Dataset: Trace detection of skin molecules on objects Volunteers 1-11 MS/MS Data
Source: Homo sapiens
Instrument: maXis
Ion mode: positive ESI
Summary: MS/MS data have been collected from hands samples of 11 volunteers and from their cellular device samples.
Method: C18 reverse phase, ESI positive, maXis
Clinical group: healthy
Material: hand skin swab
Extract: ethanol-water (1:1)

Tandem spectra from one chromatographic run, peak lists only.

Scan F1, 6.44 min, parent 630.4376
98.069 77; 239.090 89; 277.223 83; 327.200 102; 349.185 89; 352.282 999; 353.285 340; 354.292 133; 354.333 81; 463.146 86; 510.980 98; 614.476 73; 628.029 93; 628.882 87

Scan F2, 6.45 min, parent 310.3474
169.115 71; 282.924 88; 293.356 82; 310.346 999

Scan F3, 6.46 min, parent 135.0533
102.923 306; 135.051 999

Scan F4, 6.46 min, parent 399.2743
107.087 62; 119.083 72; 121.101 86; 200.110 66; 221.137 83; 296.306 85; 312.918 76; 315.142 62; 353.319 62; 358.233 112; 379.185 92; 397.239 63; 397.740 83; 399.274 999

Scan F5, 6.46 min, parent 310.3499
137.095 96; 138.007 143; 152.859 155; 286.215 32; 287.893 127; 304.767 76; 308.183 187; 308.257 135; 310.347 999

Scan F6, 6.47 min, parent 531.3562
177.116 80; 231.128 86; 265.148 72; 306.882 108; 352.273 114; 352.303 89; 403.226 84; 421.202 98; 470.149 70; 485.285 78; 485.942 103; 529.336 148; 529.666 75; 531.351 999

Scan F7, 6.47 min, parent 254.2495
91.051 265; 109.103 272; 141.120 307; 197.217 217; 205.021 412; 225.034 238; 230.950 245; 254.248 999

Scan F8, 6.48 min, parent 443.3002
121.064 72; 160.131 67; 277.156 72; 310.285 65; 318.249 65; 333.337 76; 379.178 100; 395.148 66; 396.161 73; 420.154 83; 422.166 66; 440.336 147; 441.341 255; 443.297 999

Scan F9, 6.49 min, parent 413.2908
211.207 176; 229.878 165; 277.216 162; 283.262 415; 301.144 191; 311.291 143; 321.750 140; 324.339 253; 325.349 220; 351.344 206; 411.090 253; 411.302 158; 411.346 151; 413.287 999

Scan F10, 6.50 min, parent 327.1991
120.103 933; 161.094 577; 161.988 444; 184.208 710; 186.225 555; 189.039 344; 210.182 311; 210.872 477; 254.246 999; 282.279 444; 286.300 377; 310.351 455; 325.230 666; 325.328 322

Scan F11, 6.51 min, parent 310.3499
99.040 203; 172.208 410; 173.947 135; 177.050 183; 181.128 251; 206.073 198; 212.861 169; 216.995 174; 238.224 145; 253.174 87; 269.185 217; 307.789 130; 310.353 999

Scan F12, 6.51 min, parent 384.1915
142.935 999; 151.154 464; 207.102 474; 219.778 649; 250.170 422; 271.019 618; 324.326 999; 327.995 443; 338.339 731; 361.172 845; 361.297 474; 362.167 422; 379.178 701; 382.287 412
